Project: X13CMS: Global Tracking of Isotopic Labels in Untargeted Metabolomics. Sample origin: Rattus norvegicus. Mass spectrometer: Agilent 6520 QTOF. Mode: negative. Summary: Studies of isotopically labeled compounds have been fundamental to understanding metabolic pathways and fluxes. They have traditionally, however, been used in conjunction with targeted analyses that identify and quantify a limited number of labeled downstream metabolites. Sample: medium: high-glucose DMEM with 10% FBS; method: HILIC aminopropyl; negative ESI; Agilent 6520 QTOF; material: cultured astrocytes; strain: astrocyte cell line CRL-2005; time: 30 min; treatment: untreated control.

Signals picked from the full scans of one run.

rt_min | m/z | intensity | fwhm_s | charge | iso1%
22.84 | 184.830 | 1.2e4 | 52 | - | -
22.86 | 318.718 | 1.2e4 | 53 | - | -
22.90 | 108.901 | 1.2e5 | 56 | - | -
22.93 | 112.896 | 1.9e4 | 54 | - | -
22.93 | 208.933 | 1.3e4 | 125 | - | -
22.98 | 36.967 | 1.1e4 | 297 | - | -
23.00 | 209.079 | 7.3e4 | 17 | 1 | 9
23.03 | 293.031 | 3.1e4 | 7 | - | -
23.05 | 125.000 | 1.7e4 | 7 | - | -
23.08 | 89.025 | 5.9e6 | 8 | 1 | 4
23.08 | 43.020 | 8.4e4 | 8 | - | -
23.08 | 162.956 | 4.9e4 | 8 | - | -
23.08 | 164.953 | 2.1e4 | 8 | - | -
23.08 | 179.055 | 2.0e4 | 7 | - | -
23.08 | 87.009 | 1.1e4 | 8 | - | -
23.09 | 146.982 | 1.0e5 | 10 | - | -
23.09 | 171.026 | 7.7e4 | 8 | - | -
23.09 | 221.011 | 5.0e4 | 9 | 1 | 14
23.09 | 217.011 | 4.9e4 | 7 | - | -
23.09 | 148.980 | 3.6e4 | 9 | - | -
23.11 | 201.036 | 1.3e5 | 19 | 1 | 7
23.11 | 187.000 | 2.7e4 | 8 | - | -
23.14 | 172.984 | 1.2e4 | 70 | - | -
23.18 | 141.016 | 1.5e5 | 25 | 1 | 5
23.20 | 269.086 | 1.4e4 | 22 | - | -
23.22 | 301.094 | 1.8e4 | 17 | 1 | 18
23.25 | 59.015 | 1.8e5 | 40 | - | -
23.25 | 157.001 | 6.6e4 | 43 | - | -
23.28 | 173.103 | 6.4e4 | 66 | - | -
23.39 | 127.000 | 1.0e5 | 47 | - | -
23.48 | 142.974 | 4.5e4 | 53 | - | -
23.53 | 102.956 | 4.1e4 | 65 | - | -
23.64 | 104.953 | 1.4e4 | 65 | - | -
23.65 | 241.090 | 1.3e4 | 61 | 1 | 13
23.84 | 118.930 | 1.8e4 | 64 | - | -
24.14 | 264.932 | 1.4e4 | 38 | - | -
24.17 | 128.959 | 8.8e4 | 48 | - | -
24.19 | 218.102 | 8.2e4 | 19 | 1 | 11
24.19 | 196.945 | 1.2e4 | 39 | - | -
24.20 | 280.907 | 1.2e4 | 36 | - | -
